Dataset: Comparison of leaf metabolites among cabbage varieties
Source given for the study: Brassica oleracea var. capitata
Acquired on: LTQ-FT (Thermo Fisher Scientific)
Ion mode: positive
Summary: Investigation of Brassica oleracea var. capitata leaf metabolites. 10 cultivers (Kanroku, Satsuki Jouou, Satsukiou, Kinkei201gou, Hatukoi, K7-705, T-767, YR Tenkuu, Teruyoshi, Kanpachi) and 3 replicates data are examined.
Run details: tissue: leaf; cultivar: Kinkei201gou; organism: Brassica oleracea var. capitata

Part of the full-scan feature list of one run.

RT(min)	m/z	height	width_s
50.87	828.657	1.8e4	33
50.87	573.488	1.3e4	29
50.87	1220.780	1.1e4	19
50.87	537.149	1.1e4	26
50.87	691.441	1.1e4	12
50.87	724.509	8.8e3	38
50.87	724.464	8.4e3	15
50.90	1124.721	4.4e4	35
50.90	1019.751	2.8e4	76
50.90	1369.384	1.1e4	24
50.90	1119.768	1.0e4	42
50.90	780.483	7.8e3	22
50.90	1102.637	7.6e3	12
50.92	308.000	4.1e4	22
50.92	493.117	2.7e4	7
50.92	997.766	2.1e4	49
50.92	1093.845	2.0e4	92
50.92	377.046	1.5e4	29
50.92	1102.613	1.0e4	33
50.95	1021.768	2.5e4	49
50.95	539.621	1.3e4	21
50.95	738.479	1.3e4	10
50.95	381.029	1.0e4	53
50.95	526.432	8.7e3	7
50.98	376.021	2.9e4	8
50.98	703.510	2.0e4	49
50.98	615.405	1.9e4	22
50.98	1139.584	1.5e4	29
50.98	430.371	1.4e4	55
50.98	1118.764	1.2e4	22
50.98	1123.505	9.6e3	29
50.98	736.491	9.2e3	10
51.01	703.213	1.4e4	55
51.01	818.914	1.0e4	17
51.01	309.004	9.6e3	10
51.01	215.848	8.9e3	19
51.04	612.208	1.3e4	22
51.04	470.357	1.1e4	45
51.04	810.437	8.9e3	22
51.04	1060.512	8.8e3	12
51.04	1140.701	8.7e3	24
51.07	382.029	3.4e4	29
51.07	378.018	2.0e4	12
51.07	702.537	1.4e4	38
51.07	376.051	1.2e4	46
51.07	1124.797	1.1e4	14
51.07	852.249	9.2e3	17
51.07	1082.498	8.1e3	19
51.09	810.400	2.6e4	99
51.09	223.528	9.5e3	27
51.09	732.464	8.8e3	30
51.09	733.583	8.0e3	14
51.12	818.414	1.3e4	21
51.12	726.525	7.9e3	14
51.18	378.018	1.6e4	13
51.21	336.326	4.9e4	13
51.21	309.997	2.8e4	11
51.21	639.282	1.8e4	13
51.21	1015.796	1.4e4	26
51.24	658.510	2.1e4	45
51.24	811.904	1.0e4	16
51.27	1464.122	2.0e4	20
51.27	724.457	1.2e4	11
51.30	382.029	3.9e4	20
51.30	1176.196	1.7e4	16
51.30	1146.756	1.5e4	41
51.30	1139.694	1.2e4	22
51.30	1440.025	1.1e4	20
51.30	573.487	1.1e4	29
51.34	655.276	5.9e4	11
51.34	732.530	5.2e4	29
51.34	308.000	3.7e4	20
51.34	732.580	3.7e4	29
51.34	732.593	2.0e4	27
51.34	772.356	1.9e4	9
51.37	378.018	2.2e4	7
51.37	1340.838	2.2e4	31
51.37	732.500	1.6e4	24
51.37	686.319	1.5e4	9
51.37	754.545	1.3e4	27
51.37	666.602	1.1e4	15
51.40	1085.695	1.6e4	41
51.40	610.274	1.6e4	22
51.40	1134.746	1.3e4	36
51.40	237.187	8.8e3	25
51.40	1014.497	8.4e3	13
51.43	598.491	8.5e3	20
51.46	376.021	2.2e4	34
51.46	555.175	1.4e4	45
51.46	1439.024	1.3e4	11
51.46	851.252	1.2e4	49
51.46	1102.635	9.4e3	29
51.46	741.196	8.7e3	14
51.49	380.037	3.2e4	11
51.49	614.484	1.7e4	55
51.49	1341.841	1.5e4	27
51.49	1119.795	8.6e3	11
51.52	380.022	2.6e4	106
51.52	377.047	1.4e4	25
51.52	359.750	1.3e4	28
51.52	630.191	1.0e4	48
51.52	1123.506	1.0e4	16
51.55	998.770	1.7e4	26
51.55	726.475	1.1e4	25
51.55	378.049	9.1e3	16
51.58	391.284	4.3e4	7
51.61	1118.764	1.2e4	17
51.61	429.373	1.1e4	27
51.61	497.111	9.2e3	14
51.64	308.000	4.6e4	21
51.64	309.997	3.7e4	24
51.64	1036.777	2.6e4	75
51.64	741.525	9.7e3	11
51.67	1317.755	4.1e4	131
51.67	731.462	1.7e4	62
51.70	392.287	2.8e4	11
51.70	570.458	2.7e4	27
51.70	379.048	1.2e4	50
51.73	844.679	2.0e4	16
51.73	1039.797	1.9e4	43
51.73	1104.704	1.2e4	58
51.73	595.472	1.1e4	23
51.73	666.603	1.0e4	43
51.73	810.437	8.0e3	48
51.75	1318.759	3.5e4	106
51.75	1124.507	1.1e4	16
51.75	925.272	8.7e3	14
51.78	377.032	1.9e4	64
51.78	1014.793	1.7e4	114
51.78	610.260	1.5e4	44
51.78	1102.614	8.3e3	17
51.81	999.559	2.9e4	23
51.81	376.021	2.3e4	17
51.81	1293.757	2.0e4	141
51.81	1101.769	1.3e4	21
51.81	1102.637	8.3e3	21
51.84	818.413	1.6e4	28
51.84	999.290	1.5e4	24
51.84	924.271	1.2e4	32
51.84	802.560	1.2e4	17
51.84	1123.794	1.2e4	63
51.87	308.000	5.3e4	14
51.87	378.018	2.3e4	14
51.87	397.383	2.2e4	39
51.87	526.431	2.0e4	23
51.87	625.458	1.4e4	17
51.87	811.401	1.1e4	16
51.87	657.266	1.1e4	37
51.87	1123.506	9.9e3	19
51.90	1315.740	3.5e4	122
51.90	539.628	1.6e4	16
51.90	470.357	1.1e4	48
51.90	311.001	9.6e3	57
51.93	392.287	2.7e4	11
51.93	842.653	1.5e4	48
51.93	885.553	1.2e4	26
51.93	998.290	1.0e4	28
51.93	702.535	9.9e3	46
51.96	1038.794	2.3e4	91
51.96	729.527	1.2e4	30
51.98	380.041	2.1e4	92
51.98	777.552	1.6e4	37
51.98	686.484	9.8e3	23
52.01	309.998	3.9e4	44
52.01	269.813	1.3e4	10
52.01	843.630	1.2e4	26
52.01	1231.249	1.0e4	12
52.01	527.435	8.1e3	17
52.04	615.499	6.0e4	43
52.07	308.000	4.4e4	16
52.07	961.586	2.5e4	25
52.07	1319.766	2.2e4	99
52.07	776.233	1.9e4	52
52.07	703.213	1.6e4	88
52.07	827.563	9.4e3	18
52.07	1123.826	7.8e3	21
52.10	865.527	1.4e4	42
52.10	724.456	8.2e3	11
52.10	1102.769	8.0e3	12
52.13	482.405	2.3e4	14
52.13	851.253	1.4e4	41
52.13	1442.410	9.9e3	21
52.13	610.306	7.6e3	19
52.16	842.695	1.4e4	44
52.16	777.233	1.3e4	32
52.16	630.192	1.2e4	14
52.16	1101.609	1.1e4	22
52.16	1038.765	7.9e3	11
52.19	842.625	1.7e4	53
52.19	726.323	1.3e4	26
52.22	1370.383	2.3e4	132
52.22	1368.384	1.7e4	76
52.22	378.018	1.4e4	9
52.22	1140.738	7.8e3	26
52.25	740.523	1.9e4	68
52.25	738.507	1.7e4	32
52.25	378.049	1.2e4	71
52.25	1015.796	1.2e4	54
52.25	1102.631	8.7e3	37
52.25	430.371	8.2e3	28
